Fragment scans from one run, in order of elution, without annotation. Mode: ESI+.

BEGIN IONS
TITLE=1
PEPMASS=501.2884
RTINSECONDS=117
184.9418 490
186.0801 999
210.0925 744
210.7824 182
248.9619 254
295.1895 636
299.0930 418
341.2296 672
349.0146 545
350.1158 799
409.0614 672
455.0129 563
466.2575 581
481.2033 345
END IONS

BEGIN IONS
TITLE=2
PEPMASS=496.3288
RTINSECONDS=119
98.9788 449
137.0204 306
139.0684 367
182.0629 449
184.0309 398
185.0766 622
186.0854 999
208.9461 408
210.9644 377
251.0888 459
274.9539 500
283.0268 153
334.0994 550
335.1223 459
348.1674 591
451.2641 184
462.8349 591
469.1966 51
494.1705 336
END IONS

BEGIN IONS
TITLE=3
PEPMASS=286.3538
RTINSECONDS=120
102.0571 563
111.0833 619
123.0390 759
130.0990 745
133.0526 492
153.1594 450
155.0764 436
159.1367 436
163.0717 549
177.1615 507
179.9213 436
203.0487 717
209.1850 408
211.0714 295
215.9824 366
225.1073 591
225.2446 113
226.0606 619
226.1115 478
227.0610 338
240.9829 521
241.0354 464
242.0839 633
249.1032 267
257.2463 422
267.0140 422
267.2677 436
270.0955 745
284.1507 999
284.3105 478
END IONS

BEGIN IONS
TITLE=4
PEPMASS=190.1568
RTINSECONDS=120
75.9995 298
97.9639 194
122.0983 336
126.9476 320
130.9766 395
141.9602 261
144.1046 999
145.9616 306
147.0865 320
149.9626 403
154.0324 306
165.9865 388
166.0044 112
167.9751 380
168.9814 179
170.9791 283
172.0945 268
188.1023 253
END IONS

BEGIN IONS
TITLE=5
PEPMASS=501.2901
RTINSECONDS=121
78.9082 546
93.0424 829
127.0843 302
169.0873 716
202.9834 829
208.1012 679
223.0043 735
235.0762 546
250.9752 603
253.1044 546
260.1746 132
300.7744 433
303.1222 886
308.0826 660
350.0857 245
378.1171 490
383.2691 697
391.0684 603
397.1201 999
408.9886 679
418.1867 810
441.3013 754
494.7321 923
499.1635 584
499.1946 641
END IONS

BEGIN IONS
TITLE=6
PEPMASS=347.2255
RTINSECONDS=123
95.9106 130
107.0868 125
125.0588 127
127.0350 77
139.0495 142
142.1190 92
142.8173 115
143.1242 102
153.0528 127
154.0600 227
155.0663 100
161.1764 85
185.0795 999
186.0834 194
187.1002 100
188.0885 117
188.9163 92
194.0570 115
197.0316 110
201.0347 95
210.2221 107
226.0604 102
230.0903 117
239.2314 125
255.0296 112
264.1665 140
281.0983 85
304.0687 92
306.1019 100
306.2481 80
310.2062 140
324.1540 115
330.2007 155
331.2791 97
337.0919 105
345.0886 107
END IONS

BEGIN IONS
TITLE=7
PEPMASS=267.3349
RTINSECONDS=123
109.0332 708
127.1449 545
132.0856 600
136.0809 836
149.0379 654
166.9851 799
187.0556 545
209.0760 872
217.1389 708
221.0385 999
225.2175 636
227.0098 563
228.9507 745
231.1600 872
247.1440 509
265.0988 672
265.1465 726
265.2509 818
END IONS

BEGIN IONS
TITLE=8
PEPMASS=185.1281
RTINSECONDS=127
95.0086 543
95.0843 543
97.0737 736
97.9681 596
97.9836 280
110.0413 210
111.0436 824
123.0831 806
125.9876 999
127.0373 719
138.0028 824
139.0711 666
141.9342 701
144.9177 736
150.8655 473
153.0511 543
154.0596 614
164.9830 526
175.1095 771
183.1008 859
END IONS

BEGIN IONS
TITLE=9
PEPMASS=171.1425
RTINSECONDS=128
88.9464 532
109.0229 441
110.0329 999
110.9763 350
111.0047 480
112.0080 558
125.0592 714
130.1603 610
131.0312 545
141.0513 571
151.0122 636
151.0684 480
169.0474 571
END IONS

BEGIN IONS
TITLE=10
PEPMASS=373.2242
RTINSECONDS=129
211.0945 131
214.9892 360
219.0639 164
252.9747 835
307.1544 884
309.9857 655
317.8476 622
327.0986 950
332.2325 344
346.3690 622
347.6552 213
348.9847 704
357.2032 606
371.1156 590
371.2268 999
371.2766 524
373.2269 900
END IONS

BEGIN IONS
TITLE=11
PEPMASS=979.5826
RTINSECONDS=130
132.9815 72
153.0561 111
196.0416 98
204.0851 230
221.0063 94
266.9394 102
286.9674 119
296.3429 85
307.9957 55
476.1230 179
478.9973 136
499.1353 166
501.1562 999
501.2069 221
502.1504 136
503.1568 255
505.1617 140
507.8845 98
543.1961 230
595.4423 102
607.2263 94
612.2725 94
616.1141 162
631.1157 200
676.0849 123
685.1660 140
711.1683 51
773.1315 64
775.6011 162
845.0762 149
891.2198 123
902.0043 89
933.1539 247
938.4557 98
END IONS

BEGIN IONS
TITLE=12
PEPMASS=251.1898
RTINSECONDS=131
105.0765 958
127.0510 530
133.0000 836
133.1010 938
133.8504 999
146.9178 428
179.0658 897
189.0754 734
204.0853 734
208.9436 754
211.9688 856
212.9550 836
218.1140 652
220.0697 632
233.0128 775
234.1197 714
249.1067 795
249.1570 714
END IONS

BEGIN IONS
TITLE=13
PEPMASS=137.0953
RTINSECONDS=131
110.9535 637
121.0213 999
121.0388 844
121.9666 620
122.0344 740
135.0826 757
END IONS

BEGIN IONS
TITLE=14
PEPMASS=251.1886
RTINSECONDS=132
113.9646 951
125.0581 677
143.1007 564
149.0139 516
157.1376 339
161.9861 580
169.0721 790
184.8093 580
197.0655 999
197.1493 726
200.0122 661
202.0436 709
206.0142 242
211.0629 258
216.0967 516
217.1512 919
222.1467 838
230.0786 726
232.0720 629
235.0552 435
249.1443 403
249.1663 757
END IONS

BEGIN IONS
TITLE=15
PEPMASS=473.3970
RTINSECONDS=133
116.0409 710
120.0796 884
123.0435 634
130.0628 864
143.1126 999
154.0820 749
158.9387 845
173.0906 845
184.0743 384
189.0534 576
194.1489 634
205.0500 999
214.0277 634
229.1288 826
256.1180 710
265.0377 500
273.8203 365
285.0124 749
293.0671 403
295.0530 768
295.1932 634
328.0714 672
339.1965 538
382.2265 518
384.2365 884
385.0756 788
387.0109 634
401.0722 500
410.0645 653
415.2871 788
432.0792 692
452.1188 788
453.1264 710
470.9746 442
471.1474 980
471.1906 557
END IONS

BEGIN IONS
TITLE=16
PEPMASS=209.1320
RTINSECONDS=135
99.0442 556
126.9521 714
140.9875 771
145.1022 171
150.9975 428
163.0742 542
180.0414 656
181.0387 856
189.1134 471
194.0627 628
207.1408 999
END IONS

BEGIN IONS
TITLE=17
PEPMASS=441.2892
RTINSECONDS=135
90.0534 384
140.0702 538
167.0778 676
185.0852 569
190.1327 692
194.1099 415
197.0764 200
217.0922 523
239.1300 569
240.0725 999
241.1652 615
243.1128 507
246.1442 584
251.1204 538
283.9784 584
288.0469 369
300.1193 630
305.0899 492
333.6777 553
334.1831 323
340.1350 722
345.1480 768
349.9966 292
371.9940 461
381.8410 215
383.0941 569
400.0522 615
401.1156 569
406.2169 661
416.0412 338
418.8709 938
418.9565 753
421.0974 553
427.2085 399
435.7014 200
439.1556 538
END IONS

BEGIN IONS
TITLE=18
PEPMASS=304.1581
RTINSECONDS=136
100.9304 389
108.0527 292
114.8968 265
137.0601 999
138.0612 300
139.0379 389
148.1672 451
154.0621 265
165.0137 504
169.9139 389
170.0566 433
171.1091 327
171.1378 460
175.9980 345
182.0710 354
185.0773 398
186.0940 300
193.0246 460
193.0578 283
210.0464 292
225.0923 318
239.0962 362
255.0266 345
259.0607 380
259.0847 318
259.1231 416
260.0689 292
265.1103 274
268.0689 707
285.1163 389
285.2776 416
286.2733 345
289.1049 407
289.1388 398
291.0231 548
295.0698 416
END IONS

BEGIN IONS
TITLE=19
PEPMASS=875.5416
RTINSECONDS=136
175.1148 236
185.0798 225
270.8711 176
311.1184 192
385.0869 170
397.0371 274
397.1640 170
399.1533 181
403.1347 203
493.1549 220
501.1569 999
501.7725 104
502.1675 489
547.1403 154
595.0535 181
607.1131 137
627.0327 126
628.5085 335
632.4056 115
637.2086 198
640.2763 329
643.5583 192
681.7878 258
712.2560 165
720.0038 165
736.0031 159
755.3412 176
787.0361 225
794.4501 154
795.1401 236
798.3585 126
807.5493 170
812.4877 93
814.0142 176
814.9001 137
872.6581 247
END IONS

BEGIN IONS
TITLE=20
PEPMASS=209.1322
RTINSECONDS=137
100.9305 874
115.0718 999
122.9728 981
137.0601 660
168.9763 731
186.8273 285
190.2316 571
191.1136 713
194.0545 482
END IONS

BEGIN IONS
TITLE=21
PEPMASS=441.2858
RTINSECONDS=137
122.0654 528
166.0840 848
167.0650 811
175.0938 697
230.0725 433
241.0850 452
257.7382 377
257.7605 245
280.1587 641
282.1807 716
289.0510 264
329.0595 565
352.1817 603
353.1907 320
364.1302 603
375.2520 923
380.1634 641
390.4710 999
401.3391 622
401.3829 867
423.0027 622
438.3931 452
439.1642 622
439.2059 735
END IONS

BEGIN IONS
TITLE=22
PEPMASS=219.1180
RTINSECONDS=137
129.0888 259
167.1036 241
176.9947 78
181.1245 253
201.0435 199
203.0687 295
203.9941 150
217.1059 999
217.1832 169
END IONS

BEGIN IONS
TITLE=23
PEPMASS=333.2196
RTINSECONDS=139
94.0452 270
102.0510 256
122.0381 309
123.0440 223
123.1162 342
137.0598 480
146.0589 243
149.0599 315
151.0416 302
151.0709 322
159.1091 250
165.0699 250
167.0689 999
188.0672 329
189.0751 217
191.0228 283
201.0180 302
201.8539 243
205.0951 289
212.8443 250
216.9808 256
233.9702 237
239.9924 289
240.9767 217
243.1066 289
245.1026 276
258.8573 263
259.0655 670
259.1039 263
267.0562 263
268.0620 276
271.2086 276
279.1669 421
283.0938 381
288.0841 302
294.1647 296
END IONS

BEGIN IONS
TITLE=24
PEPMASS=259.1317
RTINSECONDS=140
95.1016 154
125.0934 608
133.0662 359
134.0919 282
137.0573 282
140.1804 173
141.0535 378
143.0409 205
144.9775 295
156.0789 378
157.0849 205
159.0788 109
165.0897 295
166.0863 307
169.0640 237
183.8904 147
191.0500 275
197.0762 320
197.2020 109
199.0954 320
201.1786 90
212.9951 269
217.0413 320
222.0365 166
225.1488 250
227.1597 295
238.0571 243
241.0970 224
242.1486 263
243.1095 218
257.1439 135
257.2458 999
END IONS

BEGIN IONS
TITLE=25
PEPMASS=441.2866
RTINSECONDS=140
129.1044 937
155.0663 562
163.0562 546
167.0750 672
168.9838 343
172.0708 515
173.0719 500
177.0844 422
185.0390 328
204.0791 890
204.1018 234
216.0173 172
239.0621 437
251.0949 890
263.0841 531
274.0074 812
281.1009 359
285.7782 219
287.0849 500
315.2734 640
323.2302 593
327.0483 640
356.0567 999
369.1513 718
373.1305 406
392.4625 453
409.1172 390
420.7214 781
435.1404 453
437.2349 312
439.1385 625
END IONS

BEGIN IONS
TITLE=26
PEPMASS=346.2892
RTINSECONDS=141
112.0879 349
113.0549 287
120.0859 465
125.0690 322
142.0834 356
151.0414 308
153.0509 459
155.0688 390
163.0360 335
177.1110 301
180.1027 329
184.1036 363
185.0796 999
187.1064 787
205.1009 335
211.0726 479
211.1078 363
215.1028 452
232.0473 342
242.0806 301
248.1209 294
255.1345 370
255.9424 308
257.0929 356
269.1184 301
274.0997 315
281.9063 287
285.9869 315
304.0826 301
309.6982 294
311.1386 732
312.1282 287
326.1741 287
328.1869 828
331.1849 424
344.2352 376
END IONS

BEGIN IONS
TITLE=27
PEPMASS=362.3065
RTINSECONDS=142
88.0553 999
130.0490 354
143.1123 322
163.0690 79
223.0458 409
229.1164 291
245.1304 252
249.9485 150
251.1265 307
263.1358 275
265.0826 401
269.7030 291
273.8791 181
285.0791 307
285.1093 260
298.1401 488
315.1322 291
319.1897 307
320.9733 252
334.1283 94
338.2437 63
342.2113 244
345.0589 268
345.1329 189
353.6503 197
359.7007 417
360.1839 354
END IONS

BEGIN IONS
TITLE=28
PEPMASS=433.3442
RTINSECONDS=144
97.0696 251
114.0514 262
130.0511 295
143.0455 186
175.0144 246
181.0437 202
185.0415 213
187.1071 197
197.0761 218
197.1152 240
205.0124 180
207.0631 317
207.1519 257
212.0464 240
213.1750 175
219.1224 224
225.1636 268
231.1687 311
238.1337 191
249.1499 279
256.1315 229
267.0200 246
272.0739 344
284.1212 999
296.6780 240
301.1020 169
302.1346 513
334.0843 202
337.0623 229
342.0012 262
375.0545 147
403.1459 164
415.2190 158
417.0233 207
422.2285 273
431.2181 169
END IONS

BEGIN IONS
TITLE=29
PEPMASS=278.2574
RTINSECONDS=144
110.0662 508
163.0968 694
177.9964 542
179.0412 508
201.0627 660
202.8471 626
217.0155 762
221.0353 898
223.0724 610
232.0289 542
233.8511 660
236.0563 999
243.1155 559
245.0990 576
259.0970 677
259.1355 914
260.1583 677
261.1399 847
263.1001 508
276.0268 643
END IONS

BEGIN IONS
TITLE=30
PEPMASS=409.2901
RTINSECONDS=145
95.0377 802
120.0772 639
137.0786 999
161.9706 639
181.0413 688
182.0923 786
183.1034 737
198.0328 671
209.0812 573
210.1558 737
215.0096 622
221.0504 769
231.0723 622
233.1740 966
251.0809 901
260.1586 557
273.0367 606
278.1151 590
279.1136 655
286.1519 622
291.0807 737
292.1340 590
304.0757 557
323.8818 606
337.1980 819
347.1766 754
348.1413 737
350.2608 671
357.1992 737
357.8991 769
370.1922 737
377.1389 868
379.6703 917
400.1794 966
407.1236 737
407.2039 901
END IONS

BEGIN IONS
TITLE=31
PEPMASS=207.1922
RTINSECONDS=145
110.9532 555
120.0837 619
147.0816 587
147.9323 745
162.1302 412
163.0843 793
164.9903 619
167.9817 824
187.0284 872
192.9886 634
205.0896 999
END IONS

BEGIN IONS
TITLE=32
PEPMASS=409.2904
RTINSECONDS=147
124.0408 790
126.0255 492
143.0742 731
160.9870 492
177.0766 164
198.1084 686
209.0734 805
209.1502 448
212.0697 522
267.1764 820
285.1194 835
296.0972 761
299.0376 432
299.0651 761
305.0479 746
328.1212 776
349.2076 790
355.1787 656
356.1732 492
366.2287 582
372.2163 612
374.1999 641
387.0493 567
387.6798 776
391.2258 343
393.1686 462
407.1395 701
407.7219 999
END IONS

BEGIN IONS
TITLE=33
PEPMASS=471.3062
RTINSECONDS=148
95.0628 500
153.0214 487
180.0466 390
180.1160 414
195.0673 536
202.0771 548
207.0347 365
208.8625 341
215.2254 390
230.0450 707
233.0790 536
241.1403 512
246.9938 585
249.0558 682
252.9745 365
259.9981 365
282.1368 475
283.1102 475
285.1328 597
321.1301 512
323.9605 536
345.0996 487
370.3988 414
390.0498 402
406.1122 621
425.1328 524
433.1130 621
433.2662 475
451.2256 402
457.2222 463
462.1241 512
468.1666 365
468.9893 378
469.1685 999
469.3859 439
469.4850 658
END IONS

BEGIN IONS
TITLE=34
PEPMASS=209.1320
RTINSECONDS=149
116.9621 440
119.0849 712
135.0776 677
140.9590 999
147.0767 881
153.0879 677
168.9606 525
173.9002 627
175.0936 779
177.0686 660
189.9488 474
191.0666 271
193.0549 525
193.0936 491
193.1185 593
207.0719 695
207.0942 745
END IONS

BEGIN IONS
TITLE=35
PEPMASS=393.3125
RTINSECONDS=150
110.0391 771
136.0600 701
153.0534 999
163.0944 543
172.0839 894
181.0546 789
183.0629 666
185.1662 754
209.0773 806
211.0567 140
213.1723 596
227.8921 596
228.1295 789
229.1224 701
237.0359 561
249.9957 526
253.2690 105
260.1586 578
270.0495 999
273.0597 438
275.0395 543
285.0724 613
314.9909 929
321.0624 946
328.6693 911
341.0087 561
343.1064 701
346.0651 841
346.2280 666
352.1028 578
355.1862 754
363.1090 350
365.0453 876
373.1459 298
375.1050 841
383.6626 385
END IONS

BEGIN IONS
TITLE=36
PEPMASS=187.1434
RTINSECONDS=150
98.9827 348
109.0623 401
114.9550 182
123.0786 68
125.0979 212
134.0527 280
135.9811 462
139.0683 265
141.0890 401
143.9634 295
159.0814 121
167.1085 348
169.0854 999
171.0947 318
178.0736 182
182.8611 106
185.0769 333
END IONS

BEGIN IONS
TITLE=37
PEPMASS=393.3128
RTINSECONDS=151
111.0811 780
114.1344 593
114.9479 593
129.1135 999
131.0493 624
143.1028 702
197.0232 968
197.0824 500
199.0842 546
208.0007 624
209.0121 671
217.0919 671
233.1471 952
234.1648 562
243.0506 624
254.2611 718
260.1072 765
261.1078 749
264.1273 687
278.8675 515
279.0503 562
279.9618 624
300.0707 531
301.2093 531
302.9351 609
313.2698 702
315.1286 640
317.0886 578
320.1396 968
331.1088 780
331.2537 718
351.1699 656
372.1779 780
383.1327 718
384.1733 640
391.2021 546
END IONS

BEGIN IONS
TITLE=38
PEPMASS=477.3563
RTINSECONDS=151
175.0461 935
175.0725 571
178.0603 777
186.1450 777
187.1263 682
198.2260 555
201.9668 698
205.0410 460
226.0634 650
235.0944 539
250.0712 507
265.0793 555
267.0235 698
285.1059 809
293.0972 666
295.1892 682
311.8837 999
318.1525 698
323.1086 571
329.0301 682
347.0690 714
352.0430 935
367.0555 698
374.1921 729
376.1732 634
387.2372 587
396.1016 634
428.9117 920
429.7074 682
431.0971 666
432.0742 539
443.1298 698
443.2848 682
444.1692 729
472.8930 904
475.1978 571
END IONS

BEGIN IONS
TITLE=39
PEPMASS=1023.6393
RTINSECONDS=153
213.9690 266
282.0532 196
283.1570 208
294.0483 185
315.0472 185
316.0652 381
321.0124 306
344.1723 243
347.0763 214
350.9945 208
367.0782 231
382.2995 306
416.1828 191
419.1636 202
442.0998 237
457.1157 289
467.1509 179
467.1833 999
468.2052 196
483.1776 254
484.2148 312
486.9641 208
493.1619 283
495.4624 237
546.1533 185
578.1850 179
579.1739 370
580.1719 237
609.1193 208
655.2405 237
709.2790 219
711.2199 179
798.3013 294
840.6437 208
930.2184 289
943.9175 219
END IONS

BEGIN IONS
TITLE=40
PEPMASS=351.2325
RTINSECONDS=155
101.0563 355
116.0749 247
173.0902 419
183.1436 387
185.1011 387
189.0447 526
197.0342 591
200.0539 516
209.0753 290
212.9834 301
252.3165 441
259.1067 999
271.9558 290
274.1325 473
281.1015 451
283.0632 505
290.0526 484
291.0872 355
293.1277 408
305.1033 290
313.3189 387
338.0605 355
END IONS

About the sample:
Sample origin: Homo sapiens
Mass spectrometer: maXis
Extract: ethanol-water (1:1)
Clinical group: healthy
Method: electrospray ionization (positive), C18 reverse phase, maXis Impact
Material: skin swab
Dataset: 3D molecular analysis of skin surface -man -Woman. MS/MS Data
